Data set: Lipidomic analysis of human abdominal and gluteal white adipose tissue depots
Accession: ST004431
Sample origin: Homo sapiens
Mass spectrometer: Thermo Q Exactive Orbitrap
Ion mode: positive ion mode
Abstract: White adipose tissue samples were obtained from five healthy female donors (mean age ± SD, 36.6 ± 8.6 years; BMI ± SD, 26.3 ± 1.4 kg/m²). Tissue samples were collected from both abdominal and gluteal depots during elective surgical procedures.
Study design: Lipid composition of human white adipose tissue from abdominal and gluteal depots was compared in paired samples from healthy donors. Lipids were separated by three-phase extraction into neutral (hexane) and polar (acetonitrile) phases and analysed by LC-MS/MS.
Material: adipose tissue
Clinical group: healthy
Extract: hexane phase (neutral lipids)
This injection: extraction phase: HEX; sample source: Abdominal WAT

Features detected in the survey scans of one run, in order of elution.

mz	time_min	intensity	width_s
628.500	31.11	1.3e5	410
553.461	31.11	1.2e5	303
263.082	31.11	9.0e4	104
570.438	31.11	8.5e4	72
558.511	31.11	8.3e4	69
725.613	31.11	8.3e4	21
269.175	31.11	7.7e4	74
572.489	31.11	7.3e4	74
846.486	31.11	7.3e4	21
493.351	31.15	1.6e5	412
475.311	31.15	9.8e4	377
371.327	31.15	8.3e4	19
638.310	31.15	8.1e4	19
286.908	31.20	9.1e4	234
518.884	31.20	7.8e4	61
284.911	31.24	2.6e5	439
818.782	31.29	1.9e5	223
659.288	31.29	1.7e5	409
674.776	31.29	1.1e5	268
255.196	31.29	8.2e4	21
514.876	31.29	7.9e4	45
319.225	31.29	7.3e4	16
742.763	31.33	9.8e4	231
665.462	31.33	9.1e4	32
359.859	31.33	9.1e4	21
283.153	31.33	6.5e4	27
604.791	31.37	1.4e5	349
454.294	31.37	1.2e5	325
633.807	31.37	8.1e4	16
298.246	31.37	7.4e4	37
670.563	31.42	8.4e4	98
337.235	31.46	1.2e5	322
917.800	31.46	9.5e4	157
299.147	31.51	8.8e4	117
930.849	31.51	8.2e4	59
336.239	31.51	7.1e4	29
701.256	31.51	7.0e4	66
441.298	31.55	7.1e5	418
410.857	31.55	6.0e5	412
252.998	31.55	2.1e5	463
888.766	31.55	1.9e5	341
865.769	31.55	1.5e5	450
866.778	31.55	1.4e5	354
919.816	31.55	1.0e5	120
575.848	31.55	9.3e4	162
470.334	31.55	9.0e4	231
911.801	31.55	8.4e4	27
370.296	31.55	7.5e4	24
325.200	31.60	7.7e4	77
282.280	31.60	7.0e4	16
420.969	31.64	9.9e4	199
464.912	31.64	9.2e4	146
773.275	31.64	8.0e4	96
832.242	31.68	7.5e4	35
750.795	31.73	2.4e5	234
284.994	31.73	1.5e5	365
393.299	31.77	8.3e5	434
682.807	31.77	3.3e5	250
685.437	31.77	2.4e5	410
569.434	31.77	1.9e5	260
954.757	31.77	1.0e5	159
429.241	31.82	7.2e5	276
422.882	31.82	5.5e5	292
468.390	31.82	3.9e5	603
425.216	31.82	3.4e5	469
616.817	31.82	2.4e5	271
442.302	31.82	2.3e5	429
538.801	31.82	1.5e5	347
281.174	31.82	1.4e5	474
293.173	31.82	1.1e5	360
623.305	31.82	8.3e4	24
353.231	31.82	8.1e4	32
502.375	31.82	7.7e4	32
687.202	31.82	7.5e4	37
565.819	31.82	7.3e4	32
457.275	31.82	7.0e4	21
725.613	31.82	6.9e4	19
478.845	31.86	4.8e5	344
820.780	31.86	1.3e5	213
740.766	31.86	1.0e5	229
412.854	31.91	4.1e5	439
309.205	31.91	2.6e5	514
429.262	31.91	2.0e5	426
614.566	31.91	7.4e4	29
385.155	31.95	1.8e5	287
335.221	31.95	9.8e4	328
514.410	31.95	8.4e4	13
336.129	32.00	3.6e5	420
548.829	32.00	2.8e5	306
325.293	32.00	2.2e5	11
684.804	32.00	2.1e5	250
330.009	32.04	1.8e5	492
478.928	32.04	9.1e4	141
337.216	32.04	8.7e4	61
365.106	32.04	6.9e4	19
354.895	32.08	3.9e5	314
448.351	32.08	8.7e4	66
260.949	32.08	8.4e4	32
352.898	32.13	1.2e6	314
646.381	32.13	4.1e5	635
521.383	32.13	2.7e5	474
381.226	32.13	1.2e5	319
421.889	32.13	1.1e5	186
838.749	32.13	9.1e4	61
570.438	32.13	8.7e4	43
518.884	32.13	8.4e4	21
476.330	32.13	8.3e4	72
546.832	32.17	4.5e5	306
284.295	32.17	4.5e5	519
344.866	32.17	2.1e5	463
752.792	32.17	1.8e5	189
261.077	32.17	1.7e5	410
895.720	32.17	9.3e4	27
371.327	32.17	8.2e4	16
370.296	32.17	8.0e4	58
956.754	32.17	7.2e4	24
488.957	32.22	1.4e5	252
270.215	32.26	8.4e4	149
614.820	32.31	3.9e5	268
469.330	32.31	2.4e5	415
886.766	32.31	1.3e5	98
464.912	32.31	9.3e4	43
391.108	32.35	1.9e5	327
450.896	32.35	1.1e5	229
648.464	32.35	8.1e4	27
348.991	32.39	2.2e5	344
439.873	32.39	1.2e5	325
267.158	32.39	9.3e4	303
665.462	32.39	8.4e4	48
280.236	32.44	8.2e4	29
437.876	32.48	3.5e5	469
505.864	32.48	3.2e5	314
573.851	32.48	2.6e5	276
369.888	32.48	2.3e5	508
350.988	32.48	2.2e5	333
777.814	32.48	1.6e5	213
507.860	32.48	9.7e4	175
362.226	32.48	7.1e4	16
641.839	32.53	2.5e5	244
709.826	32.53	2.2e5	226
425.135	32.53	1.5e5	69
311.257	32.53	1.5e5	463
913.786	32.53	9.4e4	34
326.379	32.57	1.5e6	651
488.873	32.57	1.4e6	258
556.861	32.57	1.3e6	226
624.848	32.57	9.7e5	189
692.836	32.57	8.8e5	143
760.823	32.57	7.7e5	82
379.917	32.57	6.5e5	34
828.811	32.57	6.3e5	32
259.133	32.57	5.9e5	258
896.798	32.57	5.0e5	13
299.111	32.57	4.4e5	474
332.332	32.57	3.7e5	551
626.846	32.57	3.4e5	149
365.106	32.57	3.3e5	13
343.296	32.57	3.1e5	530
349.061	32.57	2.9e5	398
311.930	32.57	2.8e5	162
340.358	32.57	2.7e5	543
762.821	32.57	2.5e5	64
417.346	32.57	2.3e5	32
342.374	32.57	1.6e5	524
845.801	32.57	1.4e5	175
289.178	32.57	1.0e5	300
917.799	32.57	1.0e5	21
932.794	32.57	1.0e5	109
319.225	32.57	7.7e4	45
804.846	32.61	1.4e6	8
1110.790	32.61	1.3e6	11
736.859	32.61	1.3e6	13
447.905	32.61	1.0e6	21
872.833	32.61	1.0e6	8
256.962	32.61	1.0e6	16
1178.778	32.61	9.2e5	11
668.871	32.61	9.0e5	8
270.978	32.61	8.3e5	74
515.893	32.61	8.0e5	19
940.821	32.61	8.0e5	8
583.880	32.61	7.1e5	16
423.200	32.61	7.1e5	229
460.925	32.61	6.7e5	13
451.231	32.61	6.6e5	231
651.868	32.61	6.2e5	13
719.855	32.61	5.0e5	13
528.913	32.61	4.9e5	13
964.785	32.61	4.5e5	13
787.842	32.61	4.5e5	13
474.941	32.61	4.2e5	13
855.829	32.61	3.7e5	13
365.278	32.61	3.3e5	13
771.354	32.61	3.3e5	8
384.208	32.61	3.2e5	16
542.928	32.61	3.2e5	13
664.887	32.61	3.0e5	16
923.816	32.61	3.0e5	11
406.953	32.61	2.9e5	13
1032.773	32.61	2.8e5	13
731.844	32.61	2.7e5	11
